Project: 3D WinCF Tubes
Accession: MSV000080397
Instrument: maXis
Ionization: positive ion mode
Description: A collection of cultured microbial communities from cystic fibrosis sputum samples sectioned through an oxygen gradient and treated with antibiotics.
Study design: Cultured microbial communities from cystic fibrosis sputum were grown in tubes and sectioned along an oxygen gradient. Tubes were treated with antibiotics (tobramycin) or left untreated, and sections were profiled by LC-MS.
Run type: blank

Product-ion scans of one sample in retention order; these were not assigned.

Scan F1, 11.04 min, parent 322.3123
**+++, >25%** 322.3107
**++, 5-25%** 110.0278	110.0621	111.0645	123.0904	145.1012	157.0822	184.8919	198.0825	200.0570	203.1419	208.1675	209.1697	211.0974	214.1234	225.1136	238.1141	250.1368	251.1250	254.1043	264.2355	277.1101

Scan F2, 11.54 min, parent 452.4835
**+++, >25%** 452.4817
**++, 5-25%** 80.9445	125.1318	147.0129	151.0142	184.8885	200.2007	215.2119	215.9269	216.9238	228.2344	229.2384	247.0894	254.2776	256.2715	283.1241	285.0607	298.3344	319.0492	319.2232	396.1587	398.2466

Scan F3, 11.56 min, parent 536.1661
**+++, >25%** 227.0405	281.0499	281.2917	282.2807	283.2511	283.2799	284.2921	285.0573	299.0624	309.2861	344.9794	415.0321	520.5850
**++, 5-25%** 90.9755	133.1777	135.0040	168.0588	204.9811	253.9322	301.1115	303.0670	310.1082

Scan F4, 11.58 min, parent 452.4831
**+++, >25%** 452.4824
**++, 5-25%** 86.0943	90.9785	101.0582	134.0118	162.0492	162.9953	175.0310	176.0640	190.0626	191.0340	207.8859	216.9272	218.9214	247.1302	255.3059	256.2692	260.9555	284.2895	317.1703	387.2560	424.4041

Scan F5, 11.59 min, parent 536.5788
**+++, >25%** 282.2800	536.5757
**++, 5-25%** 104.0110	134.0188	147.0708	182.1741	184.7859	225.0443	250.0543	281.0506	282.3142	283.2883	284.2948	284.3398	285.2959	299.3079	300.0648	302.3100	326.9733	327.9625	352.0887	455.2490

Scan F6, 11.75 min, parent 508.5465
**+++, >25%** 256.2660	508.5485
**++, 5-25%** 97.0950	102.0978	136.0374	148.0341	184.8901	228.2325	230.9808	254.2785	268.3019	282.3062	284.2523	284.2858	374.6889	406.8449	413.2531	469.3772	471.2016	492.5448	505.5087	506.5322

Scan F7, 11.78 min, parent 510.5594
**+++, >25%** 379.8468	508.5466	508.5797	510.5630
**++, 5-25%** 120.0041	136.0396	158.0237	162.0558	177.0722	239.2622	240.2625	241.0396	256.2575	270.2882	283.2575	299.3167	318.7836	345.0108	408.1928	464.5151	471.4212	490.5388

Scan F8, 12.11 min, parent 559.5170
**+++, >25%** 559.5148
**++, 5-25%** 86.0906	90.9755	135.0075	151.0140	163.1016	171.9906	191.0116	206.8722	218.9199	223.9389	223.9776	226.9530	228.9553	258.0059	274.9159	308.2938	379.8779	535.9423	540.5818	556.5911	557.5804

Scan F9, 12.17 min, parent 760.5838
**+++, >25%** 184.0746
**++, 5-25%** 86.0961	146.9817	167.0581	222.0841	226.9535	239.0906	247.9778	275.1176	281.0478	286.3176	299.0596	300.2708	317.8824	405.9358	429.0896	517.3683	560.9592	663.4732	691.0707	757.5280	760.5870

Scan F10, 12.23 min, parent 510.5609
**+++, >25%** 254.2440	508.5459	508.5800	510.5668
**++, 5-25%** 87.9763	96.9147	122.1147	131.0708	186.1119	190.0210	197.0419	224.2512	242.2415	253.9887	254.2865	256.2635	256.2998	282.2813	299.2856	350.9622	464.5410	492.5065

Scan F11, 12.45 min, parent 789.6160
**+++, >25%** 184.0730
**++, 5-25%** 91.0002	99.0617	124.0866	125.0006	162.0513	185.0778	188.0645	211.0909	216.9261	226.9537	247.2425	346.9081	466.8538	516.0078	605.5401	650.5361	714.7577	756.5117	769.6574	786.6292	789.6180

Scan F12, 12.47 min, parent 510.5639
**+++, >25%** 254.2848	467.4997	508.5822	510.5602
**++, 5-25%** 109.1060	143.0206	158.1569	162.0530	162.9925	190.0274	193.9911	194.1850	207.1619	254.2499	256.2634	282.2727	286.3148	308.3335	441.8625	466.4961	490.5330	507.5372

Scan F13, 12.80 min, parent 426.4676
**+++, >25%** 101.0743	176.0653	309.2800	424.4566	426.4657
**++, 5-25%** 137.0622	163.0040	167.0095	175.0287	184.8998	191.9090	199.2226	200.2002	234.8895	252.1748	255.2809	278.1730	283.1750	295.1779	296.3334	312.3324	357.1616

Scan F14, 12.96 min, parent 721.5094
**+++, >25%** 685.4359
**++, 5-25%** 119.0768	135.0036	136.8902	184.0692	184.0873	274.8910	288.9514	298.0267	310.3266	382.8690	430.3147	452.9841	477.0166	496.1689	497.2691	540.0208	551.3323	568.8367	604.5590	607.3818	721.5165

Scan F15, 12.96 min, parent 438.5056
**+++, >25%** 438.5068
**++, 5-25%** 87.9769	104.0113	105.0071	162.0492	176.0666	204.1205	233.0411	239.1538	239.9866	254.1075	307.9918
**+, <5%** 135.0019	158.9630	184.8892	186.2269	242.2863	298.1605	312.3328	321.1487	363.1754	371.8409

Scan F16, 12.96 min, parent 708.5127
**+++, >25%** 495.2681	551.3297	607.3920	608.3919	663.4573	664.4578
**++, 5-25%** 226.9534	251.7176	256.9897	289.0866	292.1976	379.9186	439.2010	474.9263	481.0061	549.2711	552.3339	553.3307	605.2728	609.3901	664.5509	708.5184

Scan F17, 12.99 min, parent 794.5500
**+++, >25%** 130.0966	132.1015	136.0884	551.3270	607.3905	608.3985	663.4581	664.4526
**++, 5-25%** 86.1000	128.0824	134.0766	184.0747	192.0028	216.9293	218.9997	226.9635	270.9697	495.2727	496.2906	519.4062	552.3265	665.4655

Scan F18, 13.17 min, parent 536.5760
**+++, >25%** 536.5764
**++, 5-25%** 104.0088	107.9707	135.0019	158.9636	200.8639	200.9513	205.7560	214.2186	257.2595	281.2941	282.2818	284.3160	340.3564	361.9400	364.8958	371.1650	402.9970	453.8076	494.5336	507.7639	520.3289
